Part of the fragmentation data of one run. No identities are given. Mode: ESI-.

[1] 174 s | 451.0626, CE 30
mz_array = np.array([191.0562])
intensity_array = np.array([100.0])

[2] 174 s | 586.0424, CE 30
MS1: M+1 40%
mz_array = np.array([384.4284,393.9782,411.9860,424.0112])
intensity_array = np.array([13.0,77.9,40.3,100.0])

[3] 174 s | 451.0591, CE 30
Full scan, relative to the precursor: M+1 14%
mz_array = np.array([191.0555])
intensity_array = np.array([100.0])

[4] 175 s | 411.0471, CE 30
mz_array = np.array([135.0435,191.0561,347.0876,375.0700])
intensity_array = np.array([35.3,100.0,25.4,86.4])

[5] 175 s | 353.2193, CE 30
mz_array = np.array([127.0397,135.0447,173.0452,191.0559,191.1520])
intensity_array = np.array([3.7,6.7,4.5,100.0,2.1])

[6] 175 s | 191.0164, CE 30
mz_array = np.array([109.0308,127.0393])
intensity_array = np.array([77.0,100.0])

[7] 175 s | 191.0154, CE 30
mz_array = np.array([109.0297,111.0075])
intensity_array = np.array([100.0,90.1])

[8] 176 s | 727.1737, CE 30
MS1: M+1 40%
mz_array = np.array([191.0554,353.0869,375.0701])
intensity_array = np.array([100.0,41.8,43.2])

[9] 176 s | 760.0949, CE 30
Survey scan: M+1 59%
mz_array = np.array([407.0079,408.0166,553.0677,598.0641,760.1037])
intensity_array = np.array([90.0,62.1,85.9,100.0,43.4])

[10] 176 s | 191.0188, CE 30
mz_array = np.array([109.0292])
intensity_array = np.array([100.0])

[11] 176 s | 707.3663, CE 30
mz_array = np.array([173.0450,179.0349,191.0561,191.1352,191.1520,353.0880])
intensity_array = np.array([10.5,6.5,100.0,2.8,2.0,32.3])

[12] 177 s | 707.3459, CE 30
mz_array = np.array([173.0452,179.0343,191.0560,191.1395,191.1526,353.0882])
intensity_array = np.array([9.1,7.9,100.0,2.7,2.3,37.7])

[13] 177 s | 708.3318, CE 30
mz_array = np.array([173.0448,174.0494,179.0351,180.0379,191.0559,192.0596,353.0886,354.0909])
intensity_array = np.array([9.8,2.4,5.2,3.1,100.0,29.0,27.6,28.8])

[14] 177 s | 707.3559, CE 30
mz_array = np.array([173.0449,179.0347,191.0560,353.0882])
intensity_array = np.array([9.3,6.4,100.0,35.1])

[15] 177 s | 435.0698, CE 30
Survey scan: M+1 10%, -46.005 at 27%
mz_array = np.array([173.0445,191.0558])
intensity_array = np.array([10.7,100.0])

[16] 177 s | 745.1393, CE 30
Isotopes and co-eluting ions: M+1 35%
mz_array = np.array([191.0558,375.0697,391.0443])
intensity_array = np.array([15.7,15.5,100.0])

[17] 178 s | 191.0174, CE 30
mz_array = np.array([109.0290,111.0086,127.0392])
intensity_array = np.array([72.3,35.4,100.0])

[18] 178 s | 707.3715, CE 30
mz_array = np.array([173.0453,179.0348,191.0558,191.1395,353.0882])
intensity_array = np.array([12.1,8.3,100.0,2.5,37.3])

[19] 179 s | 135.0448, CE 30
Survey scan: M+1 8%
mz_array = np.array([134.0373,135.0434])
intensity_array = np.array([100.0,47.1])

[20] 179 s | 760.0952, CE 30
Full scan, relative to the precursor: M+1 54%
mz_array = np.array([275.9722,407.0062,408.0167,553.0663,598.0632,760.1015])
intensity_array = np.array([18.6,70.8,33.5,42.7,100.0,56.3])

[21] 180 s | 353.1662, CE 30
mz_array = np.array([127.0397,135.0446,173.0452,179.0349,191.0558])
intensity_array = np.array([3.6,9.5,5.6,2.7,100.0])

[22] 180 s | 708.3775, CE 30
mz_array = np.array([135.0451,173.0449,174.0487,179.0349,180.0379,191.0558,191.1354,192.0591,353.0875,354.0908])
intensity_array = np.array([2.3,11.5,2.6,4.4,3.5,100.0,3.1,28.1,22.5,21.8])

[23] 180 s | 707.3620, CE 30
mz_array = np.array([173.0452,179.0346,191.0559,191.1510,353.0882])
intensity_array = np.array([11.7,9.5,100.0,2.1,38.0])

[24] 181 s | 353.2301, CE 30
mz_array = np.array([127.0395,135.0446,173.0452,179.0345,191.0559])
intensity_array = np.array([3.6,8.5,6.0,2.9,100.0])

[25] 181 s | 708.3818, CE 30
mz_array = np.array([173.0453,174.0494,179.0350,180.0378,191.0558,191.1369,191.1509,192.0593,353.0876,354.0915])
intensity_array = np.array([13.1,4.2,8.3,2.8,100.0,2.2,2.4,28.6,27.4,25.9])

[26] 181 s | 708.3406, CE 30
mz_array = np.array([173.0453,174.0486,179.0349,180.0378,191.0559,191.1361,192.0594,353.0883,354.0915])
intensity_array = np.array([12.0,4.2,7.1,4.3,100.0,2.8,30.2,25.6,25.7])

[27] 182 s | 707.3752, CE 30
mz_array = np.array([173.0454,179.0347,191.0559,191.1521,353.0880])
intensity_array = np.array([11.9,9.3,100.0,2.1,35.9])

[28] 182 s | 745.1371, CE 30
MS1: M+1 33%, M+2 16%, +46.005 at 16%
mz_array = np.array([179.0385,191.0558,375.0711,391.0448])
intensity_array = np.array([3.8,13.0,14.3,100.0])

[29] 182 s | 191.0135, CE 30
mz_array = np.array([109.0293])
intensity_array = np.array([100.0])

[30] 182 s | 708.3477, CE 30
mz_array = np.array([173.0455,174.0487,179.0345,180.0377,191.0559,191.1402,191.1485,192.0594,353.0873,354.0912])
intensity_array = np.array([13.9,4.2,7.6,2.8,100.0,2.7,3.1,27.7,26.7,25.7])

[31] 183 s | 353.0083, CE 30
mz_array = np.array([127.0396,135.0448,173.0453,179.0346,191.0559])
intensity_array = np.array([3.6,9.2,6.1,3.2,100.0])

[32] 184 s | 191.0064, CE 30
mz_array = np.array([108.0204,109.0288,111.0439,127.0389])
intensity_array = np.array([53.1,100.0,29.0,53.9])

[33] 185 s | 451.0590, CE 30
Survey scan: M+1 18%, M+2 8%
mz_array = np.array([173.0460,191.0559])
intensity_array = np.array([5.0,100.0])

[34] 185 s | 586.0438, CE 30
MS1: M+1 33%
mz_array = np.array([250.9655,291.9664,365.9796,378.0062,393.9839,395.9922,411.9897,412.9967,424.0084,540.0327])
intensity_array = np.array([17.5,20.8,13.6,17.8,38.5,16.7,44.0,28.7,100.0,23.6])

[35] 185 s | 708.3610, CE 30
mz_array = np.array([173.0450,174.0492,179.0342,180.0377,191.0559,191.1489,192.0596,353.0880,354.0913])
intensity_array = np.array([12.0,3.4,8.0,3.7,100.0,2.3,30.4,25.0,21.6])

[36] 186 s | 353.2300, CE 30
mz_array = np.array([127.0395,135.0447,173.0451,179.0350,191.0558])
intensity_array = np.array([3.8,9.4,5.7,3.0,100.0])

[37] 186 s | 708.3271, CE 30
mz_array = np.array([173.0452,174.0487,179.0348,180.0382,191.0560,191.1372,191.1529,192.0593,353.0883,354.0916])
intensity_array = np.array([10.5,3.0,7.2,3.1,100.0,2.7,2.4,25.5,24.1,23.4])

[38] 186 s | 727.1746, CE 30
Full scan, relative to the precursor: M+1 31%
mz_array = np.array([191.0553,353.0880,375.0683])
intensity_array = np.array([100.0,27.9,5.9])

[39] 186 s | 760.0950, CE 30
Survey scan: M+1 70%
mz_array = np.array([275.9721,346.0142,362.0102,407.0078,408.0186,425.0179,524.0407,553.0665,598.0646,760.0978])
intensity_array = np.array([16.2,11.7,24.6,100.0,53.6,25.9,15.1,52.0,81.9,80.3])

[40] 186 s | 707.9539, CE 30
mz_array = np.array([173.0451,174.0484,179.0343,180.0378,191.0558,191.1490,192.0592,353.0878,354.0914])
intensity_array = np.array([11.2,3.4,9.4,2.6,100.0,2.3,30.7,26.0,24.8])

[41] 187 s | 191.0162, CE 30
mz_array = np.array([108.0212,109.0294,111.0088,127.0395])
intensity_array = np.array([65.7,60.0,37.7,100.0])

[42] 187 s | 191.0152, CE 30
mz_array = np.array([108.0211,109.0295,111.0083,111.0445,127.0391,153.0192])
intensity_array = np.array([63.2,78.6,37.0,36.7,100.0,20.9])

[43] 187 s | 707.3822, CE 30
mz_array = np.array([173.0452,179.0346,191.0559,353.0880])
intensity_array = np.array([11.0,7.9,100.0,35.0])

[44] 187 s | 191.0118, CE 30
mz_array = np.array([108.0220,109.0301,127.0397,171.0267])
intensity_array = np.array([55.6,95.9,100.0,38.9])

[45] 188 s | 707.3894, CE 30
mz_array = np.array([173.0451,179.0345,191.0559,353.0883])
intensity_array = np.array([10.3,8.2,100.0,33.0])

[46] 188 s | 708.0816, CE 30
mz_array = np.array([173.0450,174.0482,179.0348,180.0382,191.0558,191.1515,192.0594,353.0882,354.0916])
intensity_array = np.array([11.1,3.3,7.6,2.3,100.0,2.2,27.9,23.1,24.8])

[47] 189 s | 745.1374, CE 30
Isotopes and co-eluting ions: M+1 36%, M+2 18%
mz_array = np.array([191.0555,353.0829,375.0708,391.0434,745.1302])
intensity_array = np.array([10.2,5.3,11.9,100.0,5.2])

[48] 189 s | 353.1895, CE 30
mz_array = np.array([127.0395,135.0446,173.0453,179.0349,191.0560])
intensity_array = np.array([3.5,10.2,6.5,3.4,100.0])

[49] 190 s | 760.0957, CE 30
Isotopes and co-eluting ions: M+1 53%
mz_array = np.array([305.0000,362.0104,406.0002,407.0076,408.0170,408.9639,425.0175,552.0560,553.0677,598.0624,760.0974])
intensity_array = np.array([13.0,24.4,25.8,94.1,32.8,6.4,20.1,20.4,63.3,100.0,37.8])

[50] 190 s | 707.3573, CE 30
mz_array = np.array([173.0452,179.0346,191.0560,353.0881])
intensity_array = np.array([12.4,9.7,100.0,35.7])

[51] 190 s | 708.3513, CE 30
mz_array = np.array([173.0451,174.0489,179.0349,180.0380,191.0559,191.1393,191.1525,192.0593,353.0881,354.0916])
intensity_array = np.array([13.1,3.6,8.3,3.9,100.0,2.4,2.2,27.0,25.9,24.5])

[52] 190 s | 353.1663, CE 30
mz_array = np.array([127.0394,135.0447,161.0242,173.0452,179.0346,191.0559])
intensity_array = np.array([3.7,12.3,2.0,7.3,3.8,100.0])

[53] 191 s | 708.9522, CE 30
mz_array = np.array([173.0454,174.0492,175.0495,179.0343,180.0390,181.0389,191.0560,191.1412,192.0593,193.0606,353.0878,354.0916,355.0932])
intensity_array = np.array([13.3,5.2,2.4,9.2,4.8,2.1,100.0,5.4,33.8,20.4,20.5,20.2,18.6])

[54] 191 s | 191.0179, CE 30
mz_array = np.array([108.0206,109.0287,127.0395])
intensity_array = np.array([77.1,100.0,48.6])

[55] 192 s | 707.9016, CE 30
mz_array = np.array([173.0452,174.0490,179.0347,180.0382,191.0560,191.1390,191.1496,192.0592,353.0878,354.0914])
intensity_array = np.array([14.2,4.6,10.2,3.3,100.0,2.2,2.3,30.4,29.0,27.1])

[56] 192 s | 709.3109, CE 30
mz_array = np.array([173.0454,174.0486,175.0497,179.0347,180.0392,191.0560,191.1402,192.0595,193.0605,353.0881,354.0918,355.0940])
intensity_array = np.array([16.1,7.3,2.6,11.4,3.7,100.0,2.9,30.6,22.7,22.9,23.7,19.1])

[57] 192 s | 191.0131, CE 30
mz_array = np.array([108.0208,109.0282,127.0398,171.0302])
intensity_array = np.array([46.9,100.0,93.1,24.1])

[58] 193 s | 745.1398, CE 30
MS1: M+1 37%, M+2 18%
mz_array = np.array([173.0459,191.0573,391.0454])
intensity_array = np.array([4.9,6.6,100.0])

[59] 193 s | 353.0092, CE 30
mz_array = np.array([127.0396,135.0448,161.0241,173.0452,179.0348,191.0559])
intensity_array = np.array([3.4,12.9,2.3,7.6,4.5,100.0])

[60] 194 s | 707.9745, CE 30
mz_array = np.array([173.0453,174.0487,179.0346,180.0381,191.0560,191.1385,191.1495,192.0593,353.0882,354.0913])
intensity_array = np.array([14.8,4.9,10.4,3.7,100.0,2.4,2.3,29.0,29.0,28.4])

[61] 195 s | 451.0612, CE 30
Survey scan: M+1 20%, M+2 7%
mz_array = np.array([135.0451,173.0448,179.0372,191.0561])
intensity_array = np.array([2.5,5.4,2.8,100.0])

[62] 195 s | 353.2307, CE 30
mz_array = np.array([127.0395,135.0447,161.0240,173.0452,179.0347,191.0559])
intensity_array = np.array([3.8,12.0,2.4,8.1,3.6,100.0])

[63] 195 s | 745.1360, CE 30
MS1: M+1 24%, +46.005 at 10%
mz_array = np.array([191.0530,391.0443,745.1390])
intensity_array = np.array([8.9,100.0,11.0])

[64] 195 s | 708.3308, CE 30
mz_array = np.array([173.0454,174.0482,179.0349,180.0380,191.0559,191.1358,192.0592,353.0884,354.0911])
intensity_array = np.array([15.1,5.8,10.8,3.5,100.0,2.8,27.8,23.6,27.6])

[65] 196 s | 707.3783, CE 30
mz_array = np.array([173.0451,179.0348,191.0559,191.1521,353.0884,353.2043])
intensity_array = np.array([17.4,12.0,100.0,2.2,41.7,2.2])

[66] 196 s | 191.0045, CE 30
mz_array = np.array([108.0207,109.0283,111.0441,127.0394])
intensity_array = np.array([72.6,53.3,37.3,100.0])

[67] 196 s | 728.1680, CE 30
mz_array = np.array([191.0560,192.0600,353.0896,354.0952,442.4024])
intensity_array = np.array([100.0,25.3,25.1,30.4,11.1])

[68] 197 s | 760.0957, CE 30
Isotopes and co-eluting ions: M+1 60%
mz_array = np.array([362.0089,407.0070,408.0133,425.0139,553.0619,598.0645,760.0971])
intensity_array = np.array([18.9,59.6,43.4,32.0,30.5,100.0,59.7])

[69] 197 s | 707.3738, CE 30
mz_array = np.array([173.0453,179.0348,191.0559,191.1395,191.1517,353.0880])
intensity_array = np.array([14.7,11.3,100.0,2.2,2.2,41.9])

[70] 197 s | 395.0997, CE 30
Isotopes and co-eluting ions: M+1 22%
mz_array = np.array([173.0454])
intensity_array = np.array([100.0])

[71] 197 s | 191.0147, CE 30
mz_array = np.array([108.0206,111.0452])
intensity_array = np.array([100.0,48.4])

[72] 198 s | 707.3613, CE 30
mz_array = np.array([173.0452,179.0347,191.0558,353.0880])
intensity_array = np.array([15.9,10.7,100.0,39.4])

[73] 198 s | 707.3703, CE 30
mz_array = np.array([173.0453,179.0349,191.0559,191.1371,191.1489,353.0882])
intensity_array = np.array([15.0,10.9,100.0,2.8,2.1,40.5])

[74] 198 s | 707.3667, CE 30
mz_array = np.array([173.0454,179.0346,191.0559,191.1391,353.0885])
intensity_array = np.array([15.8,12.0,100.0,2.8,40.6])

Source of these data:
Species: Ipomoea batatas
Mass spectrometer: Shimadzu LCMS-9030
Study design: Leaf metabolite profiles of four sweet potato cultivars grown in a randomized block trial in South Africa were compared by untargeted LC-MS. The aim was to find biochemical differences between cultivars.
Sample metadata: material: leaves; method: reversed-phase C18, negative mode, Shimadzu LCMS-9030 qTOF; strain: Jane; extract: 80% methanol; sample source: leaves Biological Replication
Dataset: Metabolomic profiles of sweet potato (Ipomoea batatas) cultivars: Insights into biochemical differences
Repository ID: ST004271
